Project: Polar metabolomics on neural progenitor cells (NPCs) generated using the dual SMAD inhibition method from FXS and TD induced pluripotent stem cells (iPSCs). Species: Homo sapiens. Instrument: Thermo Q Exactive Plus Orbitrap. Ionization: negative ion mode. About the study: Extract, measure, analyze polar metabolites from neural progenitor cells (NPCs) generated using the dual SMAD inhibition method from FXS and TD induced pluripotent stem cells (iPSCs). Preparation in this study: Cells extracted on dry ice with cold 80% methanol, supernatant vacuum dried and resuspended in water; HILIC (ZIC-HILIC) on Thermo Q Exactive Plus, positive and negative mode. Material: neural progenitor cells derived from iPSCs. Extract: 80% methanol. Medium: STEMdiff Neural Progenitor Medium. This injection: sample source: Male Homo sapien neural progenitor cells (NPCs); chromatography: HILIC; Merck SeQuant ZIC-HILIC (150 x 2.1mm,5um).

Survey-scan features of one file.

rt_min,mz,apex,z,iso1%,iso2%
16.41,159.030,5.1e5,-,-,-
16.41,196.062,4.3e5,-,-,-
16.41,190.061,4.3e5,-,-,-
16.41,89.013,4.0e5,-,-,-
16.41,142.040,3.9e5,-,-,-
16.41,123.030,3.9e5,-,-,-
16.41,172.051,3.7e5,-,-,-
16.41,185.046,3.7e5,-,-,-
16.41,118.003,3.6e5,-,-,-
16.41,169.051,3.4e5,-,-,-
16.41,143.035,3.4e5,-,-,-
16.41,155.035,3.3e5,-,-,-
16.41,212.057,3.2e5,-,-,-
16.41,170.046,3.1e5,-,-,-
16.41,180.041,3.1e5,-,-,-
16.41,192.077,3.1e5,-,-,-
16.41,215.093,2.9e5,-,-,-
16.41,148.062,2.8e5,-,-,-
16.41,124.014,2.7e5,-,-,-
16.41,144.019,2.6e5,-,-,-
16.41,163.050,2.5e5,-,-,-
16.41,174.041,2.4e5,-,-,-
16.41,195.052,2.4e5,-,-,-
16.41,181.072,2.4e5,-,-,-
16.41,182.046,2.4e5,-,-,-
16.41,112.003,2.3e5,-,-,-
16.41,227.068,2.3e5,-,-,-
16.41,174.030,2.2e5,-,-,-
16.41,188.046,2.2e5,-,-,-
16.41,132.031,2.2e5,-,-,-
16.41,201.089,2.2e5,-,-,-
16.41,201.041,2.0e5,-,-,-
16.41,176.065,2.0e5,-,-,-
16.41,216.052,1.9e5,-,-,-
16.41,141.020,1.8e5,-,-,-
16.41,204.052,1.8e5,-,-,-
16.41,121.059,1.8e5,-,-,-
16.41,123.066,1.7e5,-,-,-
16.41,108.027,1.7e5,-,-,-
16.41,138.019,1.4e5,-,-,-
16.41,147.019,1.4e5,-,-,-
16.41,161.035,1.3e5,-,-,-
16.41,247.084,1.3e5,-,-,-
16.41,226.084,1.3e5,-,-,-
16.43,76.987,5.5e5,-,-,-
